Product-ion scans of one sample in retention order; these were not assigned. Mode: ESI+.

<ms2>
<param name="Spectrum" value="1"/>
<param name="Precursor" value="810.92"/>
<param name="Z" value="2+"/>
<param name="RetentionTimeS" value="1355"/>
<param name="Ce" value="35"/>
<mzs>308.16 439.19 456.25 666.08 679.83 680.53 722.59 727.66 736.59 737.47 788.12 793.48 801.65 994.43 995.51 1065.51 1066.48 1164.54 1165.52 1166.56 1221.56 1222.60</mzs>
<intensities>2 2 2 14 32 23 14 4 100 8 19 10 4 3 2 10 4 17 8 2 7 4</intensities>
</ms2>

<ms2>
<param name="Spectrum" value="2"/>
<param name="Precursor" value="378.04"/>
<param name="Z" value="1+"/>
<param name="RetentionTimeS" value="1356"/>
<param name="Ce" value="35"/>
<mzs>309.95</mzs>
<intensities>100</intensities>
</ms2>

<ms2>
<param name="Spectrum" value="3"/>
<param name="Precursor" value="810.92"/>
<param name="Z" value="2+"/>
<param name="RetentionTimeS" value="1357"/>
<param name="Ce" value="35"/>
<mzs>308.24 439.29 456.21 538.33 555.39 665.82 666.45 671.15 679.79 680.46 722.33 723.06 727.74 728.52 736.29 736.98 764.14 780.40 788.14 789.10 792.75 793.59 801.67 994.45 995.50 1065.51 1066.55 1164.51 1165.55 1166.58 1221.53 1222.57 1223.52 1358.54</mzs>
<intensities>4 3 3 4 2 12 12 5 54 42 11 11 8 4 100 88 2 2 31 3 4 13 7 8 3 15 7 31 17 3 12 9 2 2</intensities>
</ms2>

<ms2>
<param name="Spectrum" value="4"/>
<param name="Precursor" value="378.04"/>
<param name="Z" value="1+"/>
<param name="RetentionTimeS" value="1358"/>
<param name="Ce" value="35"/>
<mzs>309.99</mzs>
<intensities>100</intensities>
</ms2>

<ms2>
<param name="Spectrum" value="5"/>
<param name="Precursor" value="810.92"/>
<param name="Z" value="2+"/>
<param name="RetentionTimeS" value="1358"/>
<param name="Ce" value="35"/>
<mzs>308.15 439.21 456.29 538.35 666.02 666.92 671.40 679.82 680.46 722.39 723.03 727.64 728.56 736.38 737.02 780.40 787.87 788.56 793.29 794.03 801.67 994.46 995.47 1065.46 1066.48 1164.48 1165.56 1166.52 1221.53 1222.60</mzs>
<intensities>5 2 2 3 22 2 3 46 46 15 14 7 3 100 73 2 19 16 15 4 7 6 3 13 7 28 17 3 13 8</intensities>
</ms2>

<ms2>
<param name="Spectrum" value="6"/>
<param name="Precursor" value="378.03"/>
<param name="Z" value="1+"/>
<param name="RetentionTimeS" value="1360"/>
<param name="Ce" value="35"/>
<mzs>309.96</mzs>
<intensities>100</intensities>
</ms2>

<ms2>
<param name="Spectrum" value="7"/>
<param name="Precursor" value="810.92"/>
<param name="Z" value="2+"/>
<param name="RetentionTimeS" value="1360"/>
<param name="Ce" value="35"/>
<mzs>308.25 538.21 666.09 680.05 680.97 722.66 727.64 736.61 737.43 788.08 789.00 792.87 793.61 801.62 994.36 1065.48 1066.47 1164.50 1165.53 1221.51 1222.54</mzs>
<intensities>3 2 14 46 6 14 4 100 8 15 3 3 6 3 4 8 4 17 9 7 4</intensities>
</ms2>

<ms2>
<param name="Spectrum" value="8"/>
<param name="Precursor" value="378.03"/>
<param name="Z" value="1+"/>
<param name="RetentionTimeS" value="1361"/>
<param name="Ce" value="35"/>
<mzs>309.96</mzs>
<intensities>100</intensities>
</ms2>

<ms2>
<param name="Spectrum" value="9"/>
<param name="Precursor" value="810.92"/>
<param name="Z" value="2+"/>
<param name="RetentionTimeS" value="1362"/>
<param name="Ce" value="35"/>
<mzs>308.20 421.24 439.17 456.30 538.40 555.30 666.15 671.68 679.82 680.48 722.61 723.53 727.69 728.52 736.37 737.01 780.28 788.15 789.01 792.78 793.40 794.14 801.66 994.42 995.45 1065.48 1066.50 1164.53 1165.57 1166.65 1221.55 1222.54</mzs>
<intensities>5 2 3 3 3 3 26 3 50 45 23 2 9 2 100 75 3 29 3 4 9 5 6 8 3 12 7 31 16 4 13 6</intensities>
</ms2>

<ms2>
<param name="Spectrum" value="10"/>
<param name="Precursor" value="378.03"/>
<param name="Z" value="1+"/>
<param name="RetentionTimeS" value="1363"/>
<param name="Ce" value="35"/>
<mzs>309.98</mzs>
<intensities>100</intensities>
</ms2>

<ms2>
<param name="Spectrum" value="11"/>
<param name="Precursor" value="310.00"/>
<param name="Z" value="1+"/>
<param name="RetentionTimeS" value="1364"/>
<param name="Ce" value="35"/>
<mzs>175.06 176.99 180.12 202.00 204.01 208.07 209.08 210.19 211.17 239.97 244.03 245.02 246.02 247.04 267.94 281.99</mzs>
<intensities>3 6 3 11 18 5 6 3 3 3 29 6 56 9 54 100</intensities>
</ms2>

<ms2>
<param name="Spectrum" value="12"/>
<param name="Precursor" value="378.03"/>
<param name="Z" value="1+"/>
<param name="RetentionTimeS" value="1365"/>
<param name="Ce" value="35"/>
<mzs>309.97</mzs>
<intensities>100</intensities>
</ms2>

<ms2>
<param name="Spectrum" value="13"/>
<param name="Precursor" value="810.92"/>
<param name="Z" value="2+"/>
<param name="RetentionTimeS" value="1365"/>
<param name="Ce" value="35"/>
<mzs>308.18 666.09 679.86 680.48 722.62 727.43 728.20 736.62 788.12 792.83 793.57 801.64 994.45 1065.46 1066.49 1164.52 1165.53 1221.55 1222.58</mzs>
<intensities>2 14 31 21 13 2 4 100 17 3 7 3 4 7 4 17 9 7 4</intensities>
</ms2>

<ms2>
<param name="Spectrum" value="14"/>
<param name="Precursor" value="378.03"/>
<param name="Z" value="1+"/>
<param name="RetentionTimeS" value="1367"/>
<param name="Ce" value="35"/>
<mzs>309.96</mzs>
<intensities>100</intensities>
</ms2>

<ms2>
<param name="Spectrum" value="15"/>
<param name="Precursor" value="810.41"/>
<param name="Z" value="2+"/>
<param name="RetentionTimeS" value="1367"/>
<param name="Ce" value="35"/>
<mzs>308.19 666.07 679.87 680.51 722.62 727.68 736.58 737.46 788.12 789.00 792.86 793.67 801.61 994.44 1065.46 1066.48 1164.55 1165.56 1221.61 1222.60</mzs>
<intensities>2 14 32 23 13 5 100 9 19 3 4 7 4 4 7 3 17 9 7 4</intensities>
</ms2>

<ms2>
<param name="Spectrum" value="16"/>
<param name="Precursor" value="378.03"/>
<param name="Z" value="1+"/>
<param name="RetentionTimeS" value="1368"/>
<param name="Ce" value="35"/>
<mzs>309.97</mzs>
<intensities>100</intensities>
</ms2>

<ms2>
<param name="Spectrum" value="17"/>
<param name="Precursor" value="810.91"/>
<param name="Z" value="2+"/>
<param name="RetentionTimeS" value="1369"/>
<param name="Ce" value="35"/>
<mzs>308.24 665.87 666.53 679.83 680.44 722.61 727.71 728.49 736.56 737.43 788.12 788.99 793.23 794.07 801.57 994.45 995.46 1065.50 1066.55 1164.49 1165.56 1221.57 1222.56</mzs>
<intensities>2 9 7 33 24 11 5 2 100 11 18 2 8 4 4 4 2 6 4 17 11 9 5</intensities>
</ms2>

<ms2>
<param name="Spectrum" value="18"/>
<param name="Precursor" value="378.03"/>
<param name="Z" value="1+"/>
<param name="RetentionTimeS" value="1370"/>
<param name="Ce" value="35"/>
<mzs>309.97</mzs>
<intensities>100</intensities>
</ms2>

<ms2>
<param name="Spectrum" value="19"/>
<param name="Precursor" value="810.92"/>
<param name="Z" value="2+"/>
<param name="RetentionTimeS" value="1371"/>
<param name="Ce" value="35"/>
<mzs>308.20 665.86 666.49 679.81 680.47 722.37 723.05 727.71 736.58 737.45 787.89 788.55 793.21 793.92 801.77 994.47 1065.46 1066.48 1164.48 1165.55 1221.53 1222.59</mzs>
<intensities>2 8 6 31 26 9 8 6 100 7 10 10 9 2 4 4 7 5 17 11 7 5</intensities>
</ms2>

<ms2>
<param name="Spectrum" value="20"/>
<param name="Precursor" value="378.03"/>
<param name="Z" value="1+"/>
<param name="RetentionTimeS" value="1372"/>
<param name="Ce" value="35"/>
<mzs>309.97</mzs>
<intensities>100</intensities>
</ms2>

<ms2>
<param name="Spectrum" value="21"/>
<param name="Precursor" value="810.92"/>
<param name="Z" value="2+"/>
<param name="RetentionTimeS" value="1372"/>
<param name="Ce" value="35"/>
<mzs>308.18 665.86 666.62 680.05 680.98 722.70 728.10 736.58 737.38 788.11 793.18 793.97 801.75 994.48 995.45 1065.47 1066.48 1164.54 1165.55 1221.53 1222.58</mzs>
<intensities>3 10 9 55 5 15 4 100 8 19 8 3 3 4 2 8 4 18 10 8 4</intensities>
</ms2>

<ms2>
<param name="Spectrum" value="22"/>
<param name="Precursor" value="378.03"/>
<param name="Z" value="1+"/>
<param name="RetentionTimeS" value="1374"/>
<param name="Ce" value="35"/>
<mzs>309.97</mzs>
<intensities>100</intensities>
</ms2>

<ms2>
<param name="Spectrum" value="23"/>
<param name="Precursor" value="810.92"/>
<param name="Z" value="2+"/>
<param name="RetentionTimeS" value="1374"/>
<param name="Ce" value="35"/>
<mzs>308.19 456.23 665.83 666.60 679.82 680.48 722.65 727.38 728.01 736.60 737.46 788.09 789.03 792.77 793.60 801.70 994.45 995.63 1065.46 1066.50 1164.50 1165.52 1221.57 1222.62</mzs>
<intensities>2 2 10 6 33 22 13 2 5 100 7 18 2 4 8 3 5 2 8 4 16 10 7 4</intensities>
</ms2>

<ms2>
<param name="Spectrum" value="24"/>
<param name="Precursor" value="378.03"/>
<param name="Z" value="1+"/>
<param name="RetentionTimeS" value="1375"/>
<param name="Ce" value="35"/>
<mzs>309.97</mzs>
<intensities>100</intensities>
</ms2>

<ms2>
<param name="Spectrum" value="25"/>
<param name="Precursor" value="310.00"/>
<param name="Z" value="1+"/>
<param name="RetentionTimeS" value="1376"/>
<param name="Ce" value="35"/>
<mzs>175.08 177.02 180.18 202.05 204.04 208.09 209.12 210.10 211.17 224.99 240.07 244.05 245.22 246.05 247.04 267.92 281.99</mzs>
<intensities>2 5 3 10 18 5 5 2 3 2 3 28 7 54 8 50 100</intensities>
</ms2>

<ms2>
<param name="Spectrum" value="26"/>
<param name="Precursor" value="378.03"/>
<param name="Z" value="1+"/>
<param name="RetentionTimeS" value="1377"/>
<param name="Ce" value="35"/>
<mzs>309.97</mzs>
<intensities>100</intensities>
</ms2>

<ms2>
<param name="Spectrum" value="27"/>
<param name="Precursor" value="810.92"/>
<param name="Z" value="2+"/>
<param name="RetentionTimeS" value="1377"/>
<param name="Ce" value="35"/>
<mzs>666.09 679.87 680.50 722.60 727.72 736.59 737.45 788.10 789.00 793.23 794.08 801.59 994.42 1065.51 1066.52 1164.52 1165.55 1221.54 1222.54</mzs>
<intensities>15 35 22 13 6 100 8 19 2 10 3 3 4 9 3 17 8 7 5</intensities>
</ms2>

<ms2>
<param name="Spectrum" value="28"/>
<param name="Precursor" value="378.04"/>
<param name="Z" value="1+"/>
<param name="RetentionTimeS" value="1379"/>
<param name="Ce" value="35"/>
<mzs>309.97</mzs>
<intensities>100</intensities>
</ms2>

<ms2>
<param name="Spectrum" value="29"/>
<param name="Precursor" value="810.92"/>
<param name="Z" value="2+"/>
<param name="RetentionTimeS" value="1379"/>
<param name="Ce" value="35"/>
<mzs>308.18 421.23 439.11 456.22 555.35 626.31 665.85 666.54 679.81 680.46 722.60 727.62 728.43 736.35 737.02 780.54 788.12 788.98 792.97 793.60 801.63 994.44 995.43 1065.48 1066.50 1136.57 1164.51 1165.53 1166.55 1221.56 1222.61 1358.66</mzs>
<intensities>3 2 3 3 2 2 14 10 51 45 24 7 4 100 82 2 29 3 7 12 6 7 3 10 6 2 28 14 4 12 8 2</intensities>
</ms2>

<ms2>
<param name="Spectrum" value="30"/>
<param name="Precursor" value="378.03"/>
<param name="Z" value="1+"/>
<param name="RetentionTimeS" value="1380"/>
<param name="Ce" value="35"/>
<mzs>309.96</mzs>
<intensities>100</intensities>
</ms2>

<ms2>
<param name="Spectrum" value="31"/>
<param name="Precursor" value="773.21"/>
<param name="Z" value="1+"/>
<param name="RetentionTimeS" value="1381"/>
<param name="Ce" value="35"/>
<mzs>303.11 345.11 431.03 449.16 465.06 611.01 626.92</mzs>
<intensities>41 2 2 8 100 26 46</intensities>
</ms2>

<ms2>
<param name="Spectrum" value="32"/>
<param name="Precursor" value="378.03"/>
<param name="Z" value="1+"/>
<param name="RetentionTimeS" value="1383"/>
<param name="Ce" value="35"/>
<mzs>309.97</mzs>
<intensities>100</intensities>
</ms2>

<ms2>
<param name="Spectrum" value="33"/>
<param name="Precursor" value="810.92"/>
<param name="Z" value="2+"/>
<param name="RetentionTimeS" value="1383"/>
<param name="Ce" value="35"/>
<mzs>308.28 666.05 680.04 680.96 722.63 727.82 736.59 737.45 787.87 788.51 792.86 793.63 801.64 994.49 1065.52 1066.52 1164.50 1165.55 1221.53 1222.57</mzs>
<intensities>3 14 49 5 14 6 100 7 10 10 3 8 4 4 7 4 17 9 7 4</intensities>
</ms2>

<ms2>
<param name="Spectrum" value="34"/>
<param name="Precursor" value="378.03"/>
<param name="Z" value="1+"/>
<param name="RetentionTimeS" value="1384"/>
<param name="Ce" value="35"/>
<mzs>309.99</mzs>
<intensities>100</intensities>
</ms2>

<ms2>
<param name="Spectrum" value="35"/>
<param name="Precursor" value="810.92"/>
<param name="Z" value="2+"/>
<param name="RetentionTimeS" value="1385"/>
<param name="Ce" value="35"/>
<mzs>308.21 439.24 456.27 538.27 555.41 666.06 671.56 679.81 680.48 722.40 723.01 727.62 728.50 736.31 736.99 780.37 788.13 789.08 793.29 794.14 801.59 994.51 995.53 1065.47 1066.49 1137.51 1164.52 1165.51 1166.53 1221.56 1222.60 1223.67 1358.60</mzs>
<intensities>5 3 3 3 2 31 2 59 47 15 15 8 4 100 96 4 33 5 15 3 6 9 3 15 8 2 32 18 3 14 9 3 2</intensities>
</ms2>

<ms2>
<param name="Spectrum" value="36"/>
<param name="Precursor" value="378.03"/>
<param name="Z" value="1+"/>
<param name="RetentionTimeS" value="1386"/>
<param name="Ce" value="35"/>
<mzs>309.97</mzs>
<intensities>100</intensities>
</ms2>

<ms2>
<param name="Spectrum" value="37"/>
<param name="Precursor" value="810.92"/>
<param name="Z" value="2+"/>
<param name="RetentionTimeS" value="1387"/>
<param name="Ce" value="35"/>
<mzs>308.19 666.09 680.04 681.00 722.41 723.04 728.04 736.57 737.43 787.84 788.52 793.17 793.99 994.42 995.37 1065.46 1066.50 1164.52 1165.58 1221.55 1222.59</mzs>
<intensities>3 14 52 5 8 7 4 100 6 9 9 8 3 3 2 7 4 18 8 7 5</intensities>
</ms2>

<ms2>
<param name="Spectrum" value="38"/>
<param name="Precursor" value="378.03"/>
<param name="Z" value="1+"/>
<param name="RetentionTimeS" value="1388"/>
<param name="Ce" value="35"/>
<mzs>309.96</mzs>
<intensities>100</intensities>
</ms2>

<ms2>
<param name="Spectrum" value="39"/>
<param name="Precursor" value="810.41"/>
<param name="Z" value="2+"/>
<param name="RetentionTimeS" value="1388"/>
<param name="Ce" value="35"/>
<mzs>308.26 666.09 679.83 680.46 722.39 723.09 727.73 736.59 737.46 788.13 793.23 793.96 801.84 994.47 1065.52 1066.55 1164.53 1165.58 1166.60 1221.58 1222.61</mzs>
<intensities>3 16 30 28 7 8 4 100 8 19 8 3 4 4 8 4 18 10 2 7 5</intensities>
</ms2>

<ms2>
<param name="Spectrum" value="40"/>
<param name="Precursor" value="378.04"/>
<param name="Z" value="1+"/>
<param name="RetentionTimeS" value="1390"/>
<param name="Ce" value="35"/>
<mzs>309.95</mzs>
<intensities>100</intensities>
</ms2>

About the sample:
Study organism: Hevea brasiliensis
MS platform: LTQ-FT (Thermo Fisher Scientific)
Sample: organism: Hevea brasiliensis; tissue: leaf; isolate: KDRI2022_MSR1_SSP002
Data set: Hevea brasiliensis leaf metabolite analysis
Repository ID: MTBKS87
